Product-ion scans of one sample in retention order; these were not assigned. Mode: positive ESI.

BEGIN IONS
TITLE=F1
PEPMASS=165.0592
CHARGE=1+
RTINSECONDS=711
84.9596 100
102.9701 13
104.9482 13
105.9646 3
106.9637 13
116.9857 7
120.0200 15
120.9807 4
121.0165 7
134.9963 7
END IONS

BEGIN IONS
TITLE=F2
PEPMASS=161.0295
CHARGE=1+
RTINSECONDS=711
96.9375 18
113.0187 15
114.9481 11
115.0144 100
127.0345 46
129.0301 95
132.9583 18
133.0246 17
146.9723 16
147.0407 13
END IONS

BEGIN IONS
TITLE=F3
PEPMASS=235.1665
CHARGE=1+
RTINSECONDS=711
84.9602 5
90.9770 4
100.9906 10
119.0015 8
145.0162 9
163.0273 29
179.1083 6
189.0432 26
207.0536 65
235.1701 100
END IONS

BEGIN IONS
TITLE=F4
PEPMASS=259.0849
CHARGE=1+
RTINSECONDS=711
84.9596 71
168.9247 37
185.9270 37
186.9355 33
203.9379 73
212.9454 94
213.9593 57
217.0753 45
230.9562 100
231.9694 47
END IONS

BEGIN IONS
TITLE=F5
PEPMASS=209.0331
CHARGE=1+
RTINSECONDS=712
84.9596 100
98.9863 5
100.9581 4
102.9701 15
117.0005 3
120.9805 4
144.9906 11
162.9987 29
177.0098 6
181.0073 4
END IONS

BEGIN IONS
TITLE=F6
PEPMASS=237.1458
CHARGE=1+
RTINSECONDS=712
84.9599 12
90.9763 12
190.9532 8
190.9978 15
192.9634 16
204.9661 8
205.0132 12
208.9611 16
222.9738 24
237.1487 100
END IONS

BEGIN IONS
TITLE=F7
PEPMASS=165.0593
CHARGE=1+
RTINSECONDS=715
84.9595 100
102.9701 15
104.9482 14
106.9636 13
116.9857 7
120.0199 14
120.9805 6
121.0164 7
134.9962 8
138.0302 4
END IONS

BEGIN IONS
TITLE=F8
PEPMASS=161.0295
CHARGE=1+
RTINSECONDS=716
96.9376 18
113.0188 15
114.9481 12
115.0145 100
127.0345 45
129.0302 100
132.9582 17
133.0249 19
146.9724 17
147.0412 12
END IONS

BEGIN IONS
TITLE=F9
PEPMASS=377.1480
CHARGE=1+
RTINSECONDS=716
98.9750 100
116.9859 34
140.9866 13
158.9966 16
182.9960 24
201.0063 32
289.1316 36
331.1427 73
349.1516 56
377.1535 52
END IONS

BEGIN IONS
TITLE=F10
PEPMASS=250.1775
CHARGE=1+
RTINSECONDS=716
98.9843 19
188.9680 13
205.0095 15
205.9844 6
206.9797 37
217.8820 5
218.1236 7
218.9804 14
236.9906 28
250.1814 100
END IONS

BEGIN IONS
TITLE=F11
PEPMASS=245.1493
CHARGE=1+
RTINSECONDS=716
157.0970 9
183.9117 27
199.9438 9
201.9219 15
203.9382 6
213.9587 9
217.9535 18
231.0479 5
231.9698 9
245.1495 100
END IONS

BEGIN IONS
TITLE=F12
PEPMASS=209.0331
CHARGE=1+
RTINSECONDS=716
84.9597 100
98.9865 5
100.9584 4
102.9702 15
116.9975 3
120.9811 4
144.9904 11
162.9991 30
177.0086 6
181.0072 4
END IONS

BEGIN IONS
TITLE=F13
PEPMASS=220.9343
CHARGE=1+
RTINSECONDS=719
84.9598 26
90.9766 100
106.0864 34
161.0125 4
175.0269 13
189.0435 5
192.9824 15
203.0647 10
207.0087 9
207.0551 6
END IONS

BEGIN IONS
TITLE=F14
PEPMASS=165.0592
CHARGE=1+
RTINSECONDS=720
84.9596 100
102.9702 14
104.9482 14
106.9637 14
116.9858 7
120.0199 15
120.9807 5
121.0164 7
134.9963 7
138.0305 4
END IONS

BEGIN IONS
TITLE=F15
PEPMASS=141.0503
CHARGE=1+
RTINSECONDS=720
75.0998 4
82.9462 6
95.0080 8
95.0857 5
96.9623 11
99.0040 4
113.0189 79
116.9664 3
117.9024 3
127.0344 100
END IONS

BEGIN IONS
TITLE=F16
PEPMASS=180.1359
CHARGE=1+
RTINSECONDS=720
84.9596 100
102.9701 16
116.9858 10
120.9807 5
134.9963 11
END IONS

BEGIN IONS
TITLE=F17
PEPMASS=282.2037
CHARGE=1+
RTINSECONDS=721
84.9596 8
119.0854 4
159.0119 5
235.9120 4
236.9208 11
250.1774 100
251.1786 4
253.8808 4
254.9326 8
282.2077 85
END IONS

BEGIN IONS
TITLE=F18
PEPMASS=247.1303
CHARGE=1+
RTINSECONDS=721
84.9596 35
158.9278 35
176.9371 19
182.9017 21
189.0166 17
204.9334 31
219.0239 28
232.9269 70
233.0419 29
247.1278 100
END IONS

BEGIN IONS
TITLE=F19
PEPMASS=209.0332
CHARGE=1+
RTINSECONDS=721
84.9596 100
98.9865 6
100.9583 3
102.9702 14
116.9975 3
120.9807 4
144.9902 10
162.9987 30
177.0095 6
181.0075 4
END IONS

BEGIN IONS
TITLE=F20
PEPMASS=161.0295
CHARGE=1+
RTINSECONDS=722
96.9374 19
113.0187 14
114.9482 12
115.0144 100
127.0344 44
129.0301 98
132.9583 16
133.0249 17
146.9723 14
147.0412 11
END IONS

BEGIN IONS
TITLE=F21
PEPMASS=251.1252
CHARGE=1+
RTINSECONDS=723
84.9597 13
98.9845 45
188.9692 28
205.0095 33
205.1193 67
206.9798 87
218.9826 31
219.0526 11
236.9915 61
251.1233 100
END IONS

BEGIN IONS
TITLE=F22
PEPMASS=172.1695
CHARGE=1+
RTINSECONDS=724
80.9452 6
96.9626 11
98.9555 4
116.9660 6
130.9818 10
144.9973 7
156.9972 7
158.0170 14
159.0130 100
172.1701 8
END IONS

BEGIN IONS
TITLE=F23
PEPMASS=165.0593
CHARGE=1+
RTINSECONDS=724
84.9595 100
102.9701 16
104.9481 14
106.9636 15
116.9856 7
120.0199 17
120.9806 6
121.0163 8
134.9961 8
138.0303 4
END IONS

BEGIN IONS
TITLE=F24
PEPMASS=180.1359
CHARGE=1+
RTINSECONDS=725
84.9595 100
102.9700 15
116.9856 9
120.9806 4
134.9962 11
END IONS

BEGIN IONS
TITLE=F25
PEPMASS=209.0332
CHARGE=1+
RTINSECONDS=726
84.9595 100
98.9864 6
100.9583 3
102.9700 14
116.9975 3
120.9809 3
144.9902 11
162.9985 28
177.0097 5
181.0056 4
END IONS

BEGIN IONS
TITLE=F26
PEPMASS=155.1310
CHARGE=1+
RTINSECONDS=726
60.0809 14
80.9926 3
95.0085 6
99.0032 11
106.9434 15
108.9589 14
113.0188 100
123.0030 9
127.0345 10
141.0134 54
END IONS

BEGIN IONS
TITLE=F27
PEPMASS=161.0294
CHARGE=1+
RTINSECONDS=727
96.9375 18
113.0186 14
114.9483 11
115.0144 100
127.0344 44
129.0301 96
132.9583 15
133.0247 18
146.9723 15
147.0407 9
END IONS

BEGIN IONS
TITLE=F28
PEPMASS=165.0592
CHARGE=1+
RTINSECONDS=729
84.9596 100
102.9701 15
104.9481 15
105.9645 4
106.9636 15
116.9856 7
120.0199 17
120.9806 5
121.0164 8
134.9962 8
END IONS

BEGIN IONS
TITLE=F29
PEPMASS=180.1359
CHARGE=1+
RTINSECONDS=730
84.9596 100
102.9701 16
116.9857 10
120.9807 4
134.9963 11
END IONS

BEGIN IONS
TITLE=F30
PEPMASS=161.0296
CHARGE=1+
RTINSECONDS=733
96.9375 15
113.0188 15
114.9484 11
115.0144 100
127.0345 43
129.0301 97
132.9584 17
133.0248 19
146.9723 14
147.0410 12
END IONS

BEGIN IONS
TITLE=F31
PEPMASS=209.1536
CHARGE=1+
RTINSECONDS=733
84.9597 100
98.9865 6
100.9582 3
102.9702 12
116.9975 3
144.9902 12
162.9984 26
177.0090 4
181.0041 3
209.1534 49
END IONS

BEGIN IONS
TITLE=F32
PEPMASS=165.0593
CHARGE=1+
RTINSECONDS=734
84.9597 100
102.9703 14
104.9483 15
105.9650 4
106.9638 16
116.9858 7
120.0201 17
120.9807 5
121.0165 9
134.9964 8
END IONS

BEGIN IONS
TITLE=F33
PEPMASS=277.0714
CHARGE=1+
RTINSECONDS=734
84.9597 7
88.0750 7
89.0787 5
107.0893 5
231.0528 8
248.9359 7
258.2681 8
259.2713 6
262.9279 10
277.0746 100
END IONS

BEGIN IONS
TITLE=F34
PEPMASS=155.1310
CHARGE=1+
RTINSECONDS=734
60.0809 14
95.0082 6
99.0031 10
106.9434 14
108.9588 14
113.0187 100
122.9745 4
123.0029 9
127.0344 11
141.0133 56
END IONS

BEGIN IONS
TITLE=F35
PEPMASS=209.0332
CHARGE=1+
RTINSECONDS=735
84.9596 100
98.9865 6
100.9579 3
102.9701 15
120.9809 3
144.9900 11
162.9588 2
162.9977 26
177.0088 5
181.0057 4
END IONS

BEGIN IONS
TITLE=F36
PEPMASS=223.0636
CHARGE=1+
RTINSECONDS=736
84.9592 4
145.9659 8
149.0229 5
163.0276 6
163.9773 6
177.9639 8
191.0230 5
207.0318 27
209.0116 18
223.0624 100
END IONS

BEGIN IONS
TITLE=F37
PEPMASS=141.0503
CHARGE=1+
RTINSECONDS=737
56.9698 3
75.0999 6
82.9466 5
95.0089 6
96.9626 10
99.0029 3
113.0187 79
127.0343 100
END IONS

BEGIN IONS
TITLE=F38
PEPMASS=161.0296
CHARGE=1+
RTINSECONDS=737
96.9376 15
113.0189 14
114.9487 10
115.0146 100
127.0346 47
129.0302 98
132.9585 14
133.0249 17
146.9724 13
147.0412 13
END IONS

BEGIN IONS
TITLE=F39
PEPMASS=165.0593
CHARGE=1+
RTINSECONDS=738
84.9596 100
102.9701 14
104.9483 16
106.9637 17
116.9858 8
120.0200 18
120.9807 5
121.0164 9
134.9964 7
138.0303 4
END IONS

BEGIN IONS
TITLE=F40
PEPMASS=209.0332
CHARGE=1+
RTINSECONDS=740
84.9596 100
98.9861 6
100.9582 3
102.9700 15
116.9977 3
120.9807 4
144.9903 11
162.9985 29
177.0096 5
181.0068 4
END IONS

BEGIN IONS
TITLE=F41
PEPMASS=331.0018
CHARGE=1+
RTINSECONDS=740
98.9841 100
100.9880 2
174.9921 10
176.9886 17
205.0785 3
252.9988 3
254.9945 2
END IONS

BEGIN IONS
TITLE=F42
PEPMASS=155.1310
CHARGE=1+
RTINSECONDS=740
60.0810 14
80.9927 3
95.0084 6
99.0032 10
106.9434 14
108.9590 14
113.0188 100
123.0031 10
127.0345 11
141.0134 55
END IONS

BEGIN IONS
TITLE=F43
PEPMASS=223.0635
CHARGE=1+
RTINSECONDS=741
84.9593 6
145.9656 6
149.0217 4
163.0274 5
163.9767 5
177.9644 7
191.0206 4
207.0323 16
209.0108 13
223.0625 100
END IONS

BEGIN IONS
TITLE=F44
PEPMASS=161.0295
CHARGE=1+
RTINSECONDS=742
96.9375 15
113.0188 15
114.9480 10
115.0145 100
127.0346 44
129.0302 94
132.9582 15
133.0249 20
146.9726 14
147.0406 12
END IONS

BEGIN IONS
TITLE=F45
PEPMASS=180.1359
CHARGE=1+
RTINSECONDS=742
84.9596 100
102.9701 15
116.9857 9
120.9807 5
134.9963 11
END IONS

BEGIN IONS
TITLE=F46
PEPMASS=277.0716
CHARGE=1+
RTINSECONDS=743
84.9595 3
165.0485 2
220.9061 2
231.0540 3
232.9242 2
235.1709 2
248.9359 3
262.9294 3
262.9850 2
277.0720 100
END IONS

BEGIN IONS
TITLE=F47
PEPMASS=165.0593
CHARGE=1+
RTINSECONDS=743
84.9596 100
102.9702 16
104.9484 16
106.9637 17
116.9858 7
120.0200 19
120.9807 6
121.0165 9
134.9964 8
138.0303 4
END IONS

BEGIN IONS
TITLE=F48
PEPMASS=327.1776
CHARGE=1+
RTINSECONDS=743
98.9841 52
174.9919 15
250.9991 4
296.9709 1
299.0289 5
313.1460 1
317.0399 1
327.1772 100
END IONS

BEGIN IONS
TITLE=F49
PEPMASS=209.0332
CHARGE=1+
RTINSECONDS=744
84.9597 100
98.9865 6
100.9581 3
102.9702 14
120.9810 3
144.9903 11
149.0121 2
162.9982 26
177.0092 5
181.0071 4
END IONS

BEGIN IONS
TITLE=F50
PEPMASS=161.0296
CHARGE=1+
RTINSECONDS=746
96.9376 16
113.0188 15
114.9485 10
115.0146 100
127.0346 43
129.0303 96
132.9587 14
133.0248 18
146.9728 13
147.0406 12
END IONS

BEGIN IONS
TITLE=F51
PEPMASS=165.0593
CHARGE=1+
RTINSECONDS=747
84.9596 100
91.9393 4
102.9701 14
104.9483 18
106.9636 17
116.9857 7
120.0199 18
120.9807 5
121.0164 9
134.9964 7
END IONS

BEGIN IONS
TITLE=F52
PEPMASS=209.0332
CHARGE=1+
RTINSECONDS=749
84.9596 100
98.9863 6
100.9582 3
102.9702 15
116.9975 3
120.9804 4
144.9905 11
162.9979 29
177.0085 6
181.0059 4
END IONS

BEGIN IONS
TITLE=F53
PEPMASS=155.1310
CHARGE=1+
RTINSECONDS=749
60.0810 16
95.0082 5
99.0033 11
106.9434 16
108.9590 17
113.0189 100
122.9747 4
123.0032 9
127.0345 12
141.0135 56
END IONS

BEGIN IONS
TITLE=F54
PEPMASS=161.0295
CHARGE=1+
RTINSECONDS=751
96.9375 13
113.0187 16
114.9481 10
115.0145 100
127.0345 45
129.0302 100
132.9585 15
133.0248 18
146.9725 13
147.0409 13
END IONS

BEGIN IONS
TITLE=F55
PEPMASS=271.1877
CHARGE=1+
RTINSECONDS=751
84.9598 8
212.9024 2
224.9652 10
240.2307 9
242.9070 3
242.9728 2
256.9037 3
257.0327 3
257.9044 5
271.1875 100
END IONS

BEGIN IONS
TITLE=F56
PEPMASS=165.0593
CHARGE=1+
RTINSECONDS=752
84.9596 100
102.9701 15
104.9483 17
106.9636 18
116.9858 8
120.0200 20
120.9806 5
121.0164 10
134.9964 8
138.0304 4
END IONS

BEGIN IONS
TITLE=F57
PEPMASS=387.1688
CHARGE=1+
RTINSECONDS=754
167.0010 8
185.0121 42
203.0226 67
221.0332 20
227.0943 6
245.1061 18
263.1136 5
355.1424 100
373.1527 72
387.1646 15
END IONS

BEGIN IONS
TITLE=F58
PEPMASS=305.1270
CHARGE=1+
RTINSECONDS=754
55.9347 13
56.9650 16
84.9597 30
90.9475 12
195.0691 13
213.0796 92
231.0902 100
241.0744 27
249.1012 14
259.0843 38
END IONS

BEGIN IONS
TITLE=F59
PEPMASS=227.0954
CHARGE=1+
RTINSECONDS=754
56.9650 27
71.9519 7
72.9599 5
84.9598 7
90.9766 22
130.9059 4
134.9590 3
195.0673 11
213.0795 100
227.0947 10
END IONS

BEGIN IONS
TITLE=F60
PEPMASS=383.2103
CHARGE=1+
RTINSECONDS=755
56.9650 30
137.0573 8
195.0691 12
213.0794 73
227.0944 9
231.0900 100
245.1056 11
249.0999 18
351.1844 21
369.1950 21
END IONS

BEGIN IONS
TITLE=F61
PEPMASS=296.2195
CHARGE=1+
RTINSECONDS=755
130.9791 4
143.9979 4
144.9974 25
237.1020 6
251.1233 5
264.1930 100
265.1964 6
278.2188 9
283.1030 9
296.2158 83
END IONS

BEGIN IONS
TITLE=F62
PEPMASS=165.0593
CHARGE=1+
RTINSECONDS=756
84.9597 100
102.9702 15
104.9481 17
106.9638 18
116.9858 7
120.0200 21
120.9807 6
121.0164 10
134.9963 8
138.0305 5
END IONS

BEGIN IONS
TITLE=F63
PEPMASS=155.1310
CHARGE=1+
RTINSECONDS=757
60.0810 18
95.0083 6
99.0033 11
106.9435 16
108.9591 17
113.0189 100
122.9749 4
123.0033 10
127.0346 12
141.0135 56
END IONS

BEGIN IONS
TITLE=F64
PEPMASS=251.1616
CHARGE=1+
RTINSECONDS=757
84.9603 5
98.9843 21
188.9702 12
192.9657 6
205.0103 14
206.9802 34
218.9813 12
219.0526 6
236.9905 23
251.1643 100
END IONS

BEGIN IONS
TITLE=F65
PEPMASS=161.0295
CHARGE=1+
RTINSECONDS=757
96.9376 14
113.0189 13
114.9485 10
115.0145 100
127.0346 44
129.0302 100
132.9584 14
133.0249 19
146.9728 14
147.0411 13
END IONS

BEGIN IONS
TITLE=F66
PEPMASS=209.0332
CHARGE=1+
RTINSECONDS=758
84.9596 100
98.9866 6
100.9584 3
102.9701 14
116.9978 2
120.9806 3
144.9899 9
162.9980 26
177.0092 5
181.0061 4
END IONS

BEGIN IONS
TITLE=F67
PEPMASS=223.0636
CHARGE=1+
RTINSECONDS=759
84.9599 9
145.9667 12
149.0233 8
163.0278 13
163.9766 13
177.9638 16
191.0229 11
207.0322 22
209.0107 13
223.0617 100
END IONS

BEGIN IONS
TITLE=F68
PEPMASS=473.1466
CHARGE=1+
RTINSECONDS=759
205.0231 4
266.9771 2
309.1212 1
409.1744 13
410.1799 2
417.0837 7
418.0824 1
473.1453 100
END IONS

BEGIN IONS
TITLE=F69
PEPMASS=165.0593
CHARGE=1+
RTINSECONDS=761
84.9597 100
95.0492 13
102.9703 14
104.9484 18
106.9638 18
116.9858 7
120.0200 21
121.0155 10
134.9964 7
138.0305 5
END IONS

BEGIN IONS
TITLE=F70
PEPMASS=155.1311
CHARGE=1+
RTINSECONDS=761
60.0809 17
95.0083 6
99.0032 10
106.9434 16
108.9590 17
113.0189 100
122.9744 4
123.0033 10
127.0346 11
141.0135 57
END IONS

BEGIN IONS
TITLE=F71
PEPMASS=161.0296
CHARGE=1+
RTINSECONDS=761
96.9377 14
113.0190 14
114.9484 10
115.0146 100
127.0347 43
129.0303 94
132.9586 14
133.0250 18
146.9731 14
147.0413 12
END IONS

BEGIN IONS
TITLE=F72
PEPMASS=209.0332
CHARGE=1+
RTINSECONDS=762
84.9597 100
98.9864 5
100.9581 3
102.9702 13
120.9806 3
144.9899 10
162.9593 2
162.9980 26
177.0109 6
181.0047 3
END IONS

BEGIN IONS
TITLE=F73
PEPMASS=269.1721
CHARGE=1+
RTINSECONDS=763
84.9598 6
109.1019 3
163.1482 3
222.9005 6
222.9725 4
237.0865 4
237.1460 100
240.9104 11
251.1608 3
269.1736 92
END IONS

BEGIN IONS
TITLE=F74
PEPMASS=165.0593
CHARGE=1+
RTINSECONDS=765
84.9596 100
91.9394 5
102.9702 14
104.9483 19
106.9637 19
116.9857 8
120.0200 23
121.0163 10
134.9964 7
138.0305 5
END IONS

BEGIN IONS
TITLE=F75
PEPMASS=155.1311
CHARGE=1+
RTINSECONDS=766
60.0809 17
95.0080 6
99.0031 10
106.9434 17
108.9589 17
113.0187 100
122.9747 4
123.0030 9
127.0345 12
141.0134 53
END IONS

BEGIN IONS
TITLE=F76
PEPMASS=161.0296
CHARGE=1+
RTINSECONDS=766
96.9375 13
113.0186 15
114.9485 9
115.0145 100
127.0345 44
129.0301 100
132.9584 16
133.0248 21
146.9725 14
147.0406 13
END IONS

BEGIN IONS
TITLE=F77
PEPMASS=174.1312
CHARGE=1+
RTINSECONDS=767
98.9594 23
114.9641 5
118.0677 8
132.0814 11
142.9493 4
159.0150 6
160.0139 44
160.9619 6
161.0100 21
174.1290 100
END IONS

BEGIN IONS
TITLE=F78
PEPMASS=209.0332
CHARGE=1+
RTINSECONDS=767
84.9596 100
98.9866 5
100.9582 4
102.9701 14
120.9809 3
144.9899 9
162.9590 2
162.9971 26
177.0090 6
181.0045 3
END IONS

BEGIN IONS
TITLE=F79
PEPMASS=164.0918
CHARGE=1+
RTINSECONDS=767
72.9372 22
88.9684 43
99.9351 70
101.0084 33
104.9634 100
117.9458 62
119.0189 94
131.9614 22
132.9583 31
150.9688 24
END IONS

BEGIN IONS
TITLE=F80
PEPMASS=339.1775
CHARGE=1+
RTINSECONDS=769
84.9591 1
180.0352 14
181.0200 2
221.0742 19
222.0760 2
279.0908 2
307.1817 4
311.0463 8
321.1400 6
339.1747 100
END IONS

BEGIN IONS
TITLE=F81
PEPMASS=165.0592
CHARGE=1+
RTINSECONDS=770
84.9596 100
102.9701 14
104.9482 20
106.9636 20
116.9857 7
120.0199 23
120.9806 6
121.0163 11
134.9962 7
138.0304 5
END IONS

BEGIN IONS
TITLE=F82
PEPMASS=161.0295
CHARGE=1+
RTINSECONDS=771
96.9377 15
113.0188 15
115.0145 100
127.0345 47
129.0302 100
132.9585 15
133.0249 20
146.9730 14
147.0162 10
147.0411 14
END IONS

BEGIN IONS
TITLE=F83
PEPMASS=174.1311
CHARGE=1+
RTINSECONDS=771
98.9593 25
118.0674 8
131.9822 5
132.0812 12
142.9493 5
159.0150 5
160.0138 46
160.9617 6
161.0100 22
174.1288 100
END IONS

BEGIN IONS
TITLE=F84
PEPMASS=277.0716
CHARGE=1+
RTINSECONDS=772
84.9598 9
90.9762 6
140.1377 7
220.1254 4
231.0533 9
231.9268 5
248.9352 12
249.9380 7
262.9251 8
277.0713 100
END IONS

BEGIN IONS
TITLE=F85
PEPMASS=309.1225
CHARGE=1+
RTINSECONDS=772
84.9595 3
145.0646 4
234.9308 3
253.0610 6
262.9347 9
263.8766 6
276.9475 3
277.1799 10
280.9396 4
309.1243 100
END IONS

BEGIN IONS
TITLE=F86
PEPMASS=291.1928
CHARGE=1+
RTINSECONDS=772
84.9594 5
95.0103 12
219.1334 5
231.0920 3
245.0702 3
259.1167 2
259.1669 100
260.1708 5
261.8900 4
277.9181 5
END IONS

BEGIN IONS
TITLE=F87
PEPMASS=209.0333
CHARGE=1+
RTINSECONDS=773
84.9596 100
98.9864 7
100.9584 4
102.9701 12
120.9813 2
144.9897 11
162.9589 3
162.9968 24
177.0104 5
181.0057 3
END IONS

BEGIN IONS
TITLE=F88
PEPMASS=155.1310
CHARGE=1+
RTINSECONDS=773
60.0809 19
95.0081 6
99.0033 11
106.9434 18
108.9589 19
113.0188 100
122.9748 4
123.0030 10
127.0343 12
141.0134 56
END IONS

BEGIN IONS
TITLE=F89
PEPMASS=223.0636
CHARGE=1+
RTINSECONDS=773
84.9594 52
145.9662 70
149.0239 49
163.0275 56
163.9768 100
177.9631 90
177.9935 35
191.0226 60
191.9808 29
207.0337 40
END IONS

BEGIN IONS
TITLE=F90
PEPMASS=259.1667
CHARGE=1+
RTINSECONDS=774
84.9597 26
168.9252 16
185.9272 16
186.9350 14
203.9379 27
212.9459 33
213.9593 20
230.9563 37
231.9691 16
259.1691 100
END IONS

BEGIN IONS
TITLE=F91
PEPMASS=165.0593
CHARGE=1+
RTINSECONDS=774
84.9596 100
102.9702 14
104.9483 20
106.9637 20
116.9858 8
120.0200 24
120.9806 6
121.0164 12
134.9963 7
138.0304 5
END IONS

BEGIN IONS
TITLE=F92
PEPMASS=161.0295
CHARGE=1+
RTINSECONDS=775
96.9376 16
113.0188 13
114.9486 10
115.0145 100
127.0345 42
129.0302 95
132.9585 11
133.0250 16
146.9727 12
147.0167 9
END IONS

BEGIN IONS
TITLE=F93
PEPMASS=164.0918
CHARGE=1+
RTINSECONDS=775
72.9370 21
88.9682 43
99.9350 78
101.0082 38
104.9632 100
117.9457 64
119.0188 97
131.9614 23
132.9580 32
150.9686 23
END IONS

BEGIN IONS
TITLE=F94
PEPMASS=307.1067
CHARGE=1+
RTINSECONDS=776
84.9596 8
90.9763 9
214.9164 4
232.9288 14
233.1076 7
239.1617 9
249.1814 11
250.9380 6
251.1144 4
307.1061 100
END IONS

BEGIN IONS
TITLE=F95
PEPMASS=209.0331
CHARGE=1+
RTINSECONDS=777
84.9595 100
98.9863 5
100.9581 4
102.9700 16
120.9809 4
144.9897 9
162.9587 3
162.9966 27
177.0094 6
181.0054 4
END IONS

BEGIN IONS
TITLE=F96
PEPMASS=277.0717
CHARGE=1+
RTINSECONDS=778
57.0699 9
84.9595 11
165.0556 11
193.1232 9
221.1166 36
231.0547 12
231.9278 9
248.9352 13
262.9294 17
277.0749 100
END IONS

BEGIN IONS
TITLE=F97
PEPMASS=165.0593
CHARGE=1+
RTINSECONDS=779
84.9596 100
102.9701 13
104.9483 21
106.9637 21
116.9859 8
120.0200 26
120.9805 6
121.0164 12
134.9964 7
138.0303 6
END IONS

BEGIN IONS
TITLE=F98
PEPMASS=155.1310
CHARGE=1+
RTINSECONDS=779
60.0809 21
95.0083 6
99.0031 9
106.9434 18
108.9589 19
113.0188 100
122.9749 4
123.0029 10
127.0345 11
141.0135 57
END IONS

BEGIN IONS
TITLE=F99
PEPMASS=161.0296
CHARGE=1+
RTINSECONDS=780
96.9376 13
113.0187 14
114.9487 8
115.0145 100
127.0346 40
129.0302 92
132.9584 12
133.0247 16
146.9730 12
147.0410 12
END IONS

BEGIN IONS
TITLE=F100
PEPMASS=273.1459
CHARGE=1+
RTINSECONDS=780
84.9597 10
96.0803 15
135.0811 10
139.1354 100
140.1427 20
160.0476 9
183.9126 14
202.9117 12
258.8987 14
273.1478 52
END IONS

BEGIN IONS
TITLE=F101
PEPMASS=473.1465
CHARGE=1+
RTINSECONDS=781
60.0810 19
409.1745 51
410.1772 6
473.1459 100
END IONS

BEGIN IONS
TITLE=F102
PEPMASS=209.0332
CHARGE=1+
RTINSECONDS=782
84.9596 100
98.9863 4
100.9582 3
102.9701 14
120.9803 3
144.9899 8
162.9594 2
162.9971 26
177.0079 6
181.0047 3
END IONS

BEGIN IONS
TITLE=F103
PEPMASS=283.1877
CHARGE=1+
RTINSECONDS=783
84.9593 14
135.0797 10
149.0935 8
236.9169 24
251.1607 84
254.9316 13
255.8853 9
265.1756 37
268.8949 8
283.1903 100
END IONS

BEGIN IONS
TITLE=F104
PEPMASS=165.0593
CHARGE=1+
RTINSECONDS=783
84.9595 100
102.9701 15
104.9483 21
106.9636 22
116.9857 8
120.0199 26
120.9806 6
121.0162 12
134.9962 8
138.0303 6
END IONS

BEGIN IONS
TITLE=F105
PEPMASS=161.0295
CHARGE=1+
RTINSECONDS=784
96.9376 14
113.0188 14
114.9485 8
115.0146 100
127.0346 42
129.0302 94
132.9587 12
133.0250 16
146.9733 12
147.0412 12
END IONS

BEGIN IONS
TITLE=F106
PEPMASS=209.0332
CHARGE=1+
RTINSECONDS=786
84.9597 100
98.9864 5
100.9582 3
102.9701 14
116.9977 2
120.9810 3
144.9897 8
162.9969 26
177.0091 6
181.0052 4
END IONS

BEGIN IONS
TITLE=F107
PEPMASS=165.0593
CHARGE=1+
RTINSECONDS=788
84.9596 100
91.9393 6
102.9702 13
104.9482 24
106.9636 23
116.9857 7
120.0199 26
120.9806 6
121.0164 13
134.9963 7
END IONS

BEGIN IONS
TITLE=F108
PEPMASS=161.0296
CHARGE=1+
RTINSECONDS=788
96.9376 14
113.0188 14
115.0144 100
127.0344 41
129.0301 94
132.9584 10
133.0246 14
146.9729 13
147.0155 8
147.0409 10
END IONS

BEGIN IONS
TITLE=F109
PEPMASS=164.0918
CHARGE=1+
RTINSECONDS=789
72.9371 23
88.9683 41
99.9350 74
101.0083 37
104.9633 100
117.9457 66
119.0189 100
131.9614 24
132.9581 31
150.9687 24
END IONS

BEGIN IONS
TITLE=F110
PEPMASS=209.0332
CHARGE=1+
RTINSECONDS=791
84.9596 100
98.9862 5
100.9581 3
102.9702 16
120.9807 4
144.9902 9
162.9593 3
162.9979 28
177.0079 6
181.0041 4
END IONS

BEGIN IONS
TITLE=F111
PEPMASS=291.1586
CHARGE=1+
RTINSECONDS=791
197.0847 6
215.0951 28
229.1106 3
233.1056 100
234.1091 3
247.1213 13
251.1160 26
265.1302 4
END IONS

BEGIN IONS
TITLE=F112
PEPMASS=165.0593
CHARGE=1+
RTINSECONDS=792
84.9596 100
102.9701 15
104.9483 21
106.9637 21
116.9857 7
120.0200 28
120.9807 6
121.0163 14
134.9964 8
138.0303 6
END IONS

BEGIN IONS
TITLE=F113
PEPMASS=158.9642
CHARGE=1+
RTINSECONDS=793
72.0443 13
83.9291 3
90.9765 100
97.0278 5
112.9557 5
113.0189 19
114.0542 7
127.0345 35
143.0007 6
144.9971 4
END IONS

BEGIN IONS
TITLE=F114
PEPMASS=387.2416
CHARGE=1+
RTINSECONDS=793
197.0841 7
215.0951 27
233.1055 100
234.1085 4
247.1215 11
251.1160 31
253.1198 5
355.2265 5
369.1920 4
373.2275 17
END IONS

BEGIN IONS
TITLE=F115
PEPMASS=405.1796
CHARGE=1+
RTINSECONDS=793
98.9751 58
143.0012 16
158.9962 17
170.9962 22
201.0065 23
219.0172 46
237.0275 30
359.1723 100
377.1745 34
405.1758 100
END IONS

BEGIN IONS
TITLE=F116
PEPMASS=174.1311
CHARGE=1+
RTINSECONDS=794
98.9594 27
118.0674 7
131.9819 5
132.0812 11
142.9489 5
159.0152 6
160.0139 44
160.9614 8
161.0101 21
174.1287 100
END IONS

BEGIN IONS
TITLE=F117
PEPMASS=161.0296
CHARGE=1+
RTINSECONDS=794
96.9375 13
113.0187 13
115.0145 100
127.0344 45
129.0302 97
132.9586 11
133.0249 17
146.9731 11
147.0159 8
147.0409 11
END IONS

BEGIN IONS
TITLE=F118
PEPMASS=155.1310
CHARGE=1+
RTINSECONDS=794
60.0809 24
95.0081 6
99.0032 11
106.9434 18
108.9589 20
113.0187 100
122.9744 5
123.0032 8
127.0344 13
141.0134 54
END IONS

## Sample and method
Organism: Mus musculus
Mass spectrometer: Q Exactive HF
Study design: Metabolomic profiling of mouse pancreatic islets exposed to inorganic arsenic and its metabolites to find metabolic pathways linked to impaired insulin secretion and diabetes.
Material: pancreatic islets
Data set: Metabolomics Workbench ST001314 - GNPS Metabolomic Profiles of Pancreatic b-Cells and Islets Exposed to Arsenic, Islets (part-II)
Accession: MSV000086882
